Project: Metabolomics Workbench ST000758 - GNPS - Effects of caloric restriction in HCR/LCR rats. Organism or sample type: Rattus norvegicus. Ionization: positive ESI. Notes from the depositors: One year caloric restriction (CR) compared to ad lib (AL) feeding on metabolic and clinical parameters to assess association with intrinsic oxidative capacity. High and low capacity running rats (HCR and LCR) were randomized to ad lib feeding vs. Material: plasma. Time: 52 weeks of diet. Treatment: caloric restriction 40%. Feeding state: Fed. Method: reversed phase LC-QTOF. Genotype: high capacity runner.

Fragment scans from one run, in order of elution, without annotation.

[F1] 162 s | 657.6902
527.187 4
528.191 6
582.247 2
583.249 12
584.253 33
637.305 4
638.310 5
639.314 3
640.316 100

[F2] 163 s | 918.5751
282.279 3
525.180 4
581.242 28
637.305 100
918.577 69

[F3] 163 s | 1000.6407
151.096 38
347.315 47
364.342 100
581.241 2
637.304 13
654.334 3
710.395 3
1000.639 45

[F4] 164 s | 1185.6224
119.085 4
397.200 7
531.273 100
532.277 99
548.300 8
549.303 9
637.303 17
638.307 15
654.331 6
655.333 6

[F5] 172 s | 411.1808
59.060 6
59.066 3
71.087 9
133.063 100
149.022 57
150.028 23
184.067 10
280.151 19
394.228 58

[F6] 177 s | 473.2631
59.063 29
88.113 15
150.027 4
195.134 6
413.272 7
473.265 100

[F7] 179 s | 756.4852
88.114 1
184.073 15
410.261 1
659.498 1
694.293 2
703.447 1
738.466 2
738.492 1
754.041 4
756.480 100

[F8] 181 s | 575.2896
215.143 2
223.053 4
271.202 5
279.114 7
321.027 7
335.175 15
377.091 22
433.153 100
575.290 16

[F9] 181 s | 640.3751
102.131 18
367.329 4
640.376 100

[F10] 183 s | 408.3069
81.020 10
149.023 40
206.152 9
221.175 66
250.178 100
266.174 37
362.304 28
391.282 27
406.294 25
408.308 94

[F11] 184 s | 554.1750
223.064 33
267.000 19
281.053 17
285.009 11
355.069 64
371.101 100
420.191 9
519.141 8
537.143 7
554.171 15

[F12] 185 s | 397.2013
119.085 64
149.023 17
150.025 7
256.966 16
263.126 12
268.092 7
337.270 8
380.210 34
380.241 14
397.202 100

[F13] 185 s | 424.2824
149.028 7
184.069 7
237.149 32
239.152 15
323.225 7
341.241 7
407.297 11
407.335 17
422.273 13
424.281 100

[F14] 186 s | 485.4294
100.112 70
214.985 7
278.975 8
323.220 9
324.229 32
333.200 18
342.239 22
383.255 10
384.249 25
485.433 100

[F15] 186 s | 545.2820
165.032 6
183.042 14
229.003 35
266.144 6
297.165 4
365.237 3
379.106 22
435.167 100
457.211 2
485.293 9

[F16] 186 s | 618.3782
59.063 1
88.078 3
88.114 39
119.089 1
369.347 2
383.333 3
397.196 2
531.274 12
618.378 100

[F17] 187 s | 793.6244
221.175 26
250.175 19
362.307 23
386.330 13
391.281 13
406.288 15
408.308 100
673.516 16
776.459 21
793.615 74

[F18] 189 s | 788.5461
184.073 14
443.265 5
444.272 6
608.500 2
654.496 2
668.521 14
728.546 6
752.525 5
770.531 15
788.542 100

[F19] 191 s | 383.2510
323.225 100
341.236 40
359.246 2
383.253 44

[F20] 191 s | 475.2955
59.061 13
197.157 56
251.045 19
307.108 18
309.214 12
363.170 100
419.231 14
440.353 44

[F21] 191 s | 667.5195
309.209 16
323.225 23
327.222 6
341.236 10
359.241 1
383.244 5
401.256 1
607.495 27
625.510 2
667.517 100

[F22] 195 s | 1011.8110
309.209 4
401.258 2
635.482 2
653.500 3
667.518 94
685.527 4
727.539 13
951.793 4
1011.810 100

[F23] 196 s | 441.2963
137.096 24
177.127 10
193.161 8
323.225 70
341.236 31
364.193 9
381.272 9
383.248 10
385.230 7
441.301 100

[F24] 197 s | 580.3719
161.130 6
184.074 32
219.173 40
295.684 7
305.175 18
323.202 6
524.372 100
545.369 20
562.391 30
563.485 10

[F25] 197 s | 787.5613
184.074 4
309.209 10
327.221 6
383.247 8
401.256 5
443.267 63
461.277 5
667.516 34
727.541 33
787.552 100

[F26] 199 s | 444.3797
59.063 82
309.211 3
310.214 9
323.233 2
324.230 17
341.236 6
342.242 5
384.254 7
427.319 4
444.380 100

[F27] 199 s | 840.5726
184.073 17
185.080 1
712.481 2
714.452 2
714.477 3
804.547 60
822.562 64
840.571 100

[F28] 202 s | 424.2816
133.087 9
184.074 12
222.125 14
237.149 59
239.149 26
266.154 19
323.228 27
341.232 26
407.205 14
424.282 100

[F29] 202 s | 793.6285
184.073 11
221.175 38
244.188 10
250.179 33
266.171 15
362.301 16
391.290 19
408.309 100
775.568 14
776.600 23

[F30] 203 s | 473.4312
59.062 15
88.076 3
88.113 100
313.285 3
413.266 31
438.330 5
473.430 55

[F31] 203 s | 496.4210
86.096 13
104.109 23
125.001 11
133.090 21
184.073 98
239.144 5
283.178 72
431.085 27
478.325 55
496.423 100

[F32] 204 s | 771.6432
175.146 15
184.072 40
209.151 22
244.191 18
386.336 30
667.263 13
711.371 24
753.515 32
753.533 43
771.648 100

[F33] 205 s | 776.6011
149.022 42
184.077 26
279.156 9
391.283 100
647.309 10
703.381 20
716.452 17
758.540 13
759.448 13
776.599 11

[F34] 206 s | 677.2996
184.073 8
393.301 9
558.284 14
615.281 11
616.191 11
617.179 100
617.209 9
659.286 31

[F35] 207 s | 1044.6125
391.287 5
637.307 100
654.337 62
1044.613 19

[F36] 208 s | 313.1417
91.056 92
109.098 11
149.024 100
205.091 35
296.225 9

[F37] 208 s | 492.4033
100.111 5
102.129 100
251.044 14
307.111 30
363.173 58
372.245 4
419.241 35
457.326 6
475.298 74
492.403 60

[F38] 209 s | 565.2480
223.050 2
223.062 2
271.218 2
279.114 10
335.177 4
377.088 2
397.071 3
453.125 12
509.190 40
565.247 100

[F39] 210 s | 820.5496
125.002 1
184.074 16
429.236 3
430.248 2
759.324 1
761.446 1
761.488 4
802.539 61
820.549 100

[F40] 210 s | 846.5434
184.073 11
660.434 1
792.515 1
810.530 1
828.529 11
846.539 100

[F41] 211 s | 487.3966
89.116 4
97.076 4
221.035 6
413.273 6
451.372 37
469.379 35
469.420 6
487.400 100

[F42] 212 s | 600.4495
133.067 4
177.092 41
367.339 4
415.237 16
522.516 3
540.255 1
541.333 3
583.384 8
600.449 100

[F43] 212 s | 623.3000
59.062 4
59.070 1
340.316 13
340.334 7
457.045 3
545.276 2
623.306 100

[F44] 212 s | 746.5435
177.092 12
184.072 11
356.286 3
413.261 5
655.307 2
673.315 3
728.523 42
728.583 1
744.127 1
746.537 100

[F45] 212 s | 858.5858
184.073 12
648.430 1
740.485 4
804.550 2
822.570 10
840.567 30
858.586 100

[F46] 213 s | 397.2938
149.027 26
150.025 23
155.033 26
173.043 31
216.945 13
285.169 22
337.241 22
373.272 18
380.215 21
397.292 100

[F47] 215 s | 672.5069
227.125 10
381.226 14
399.236 34
467.367 11
483.360 17
637.453 10
637.470 13
637.482 14
655.316 10
672.499 100

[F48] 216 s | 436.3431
149.024 83
167.032 18
195.116 14
279.158 13
291.191 14
391.283 95
401.339 33
419.318 11
419.372 23
436.337 100

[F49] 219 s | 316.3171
81.072 2
88.116 1
151.146 1
256.964 4
257.247 5
263.238 3
281.252 3
299.166 1
299.316 26
316.318 100

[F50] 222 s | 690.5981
184.072 6
332.288 33
369.356 30
381.298 100
393.294 6
513.265 12
553.279 26
637.489 9
673.340 31
673.373 9

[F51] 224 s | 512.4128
88.114 10
122.085 8
133.066 5
133.084 8
177.085 7
327.199 44
460.265 6
495.375 4
495.398 10
512.408 100

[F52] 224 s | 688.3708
149.025 16
271.135 15
279.159 16
285.169 15
298.309 13
391.286 82
431.224 36
551.283 62
671.334 100
688.371 79

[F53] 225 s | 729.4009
59.063 67
184.072 31
370.344 50
370.356 100
371.245 67
413.276 35
428.263 72
699.424 92

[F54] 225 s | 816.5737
184.073 15
185.076 1
646.436 1
665.263 1
676.453 1
716.488 1
780.548 3
798.557 25
813.932 1
816.572 100

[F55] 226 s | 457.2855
173.041 20
323.223 47
337.242 24
341.232 15
345.158 29
397.290 70
401.229 47
415.295 11
415.312 19
457.288 100

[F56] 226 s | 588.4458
227.126 17
315.179 14
369.345 27
383.317 67
477.037 9
483.371 95
528.270 7
529.330 9
553.408 63
588.441 100

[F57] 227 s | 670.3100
329.101 2
369.360 3
541.161 13
541.188 2
597.219 35
597.298 6
653.276 100
653.324 4
653.370 24
670.312 32

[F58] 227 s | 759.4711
217.160 10
219.174 39
306.111 7
358.310 13
359.315 14
401.195 9
524.276 25
741.512 6
742.439 13
759.469 100

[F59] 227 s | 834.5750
219.174 3
336.191 4
576.267 9
632.330 11
660.399 7
688.394 8
761.482 15
772.520 4
817.545 100
834.571 35

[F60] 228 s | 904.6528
88.113 7
184.070 3
817.548 11
845.484 3
846.539 3
846.588 3
854.538 4
872.558 7
886.619 4
904.651 100
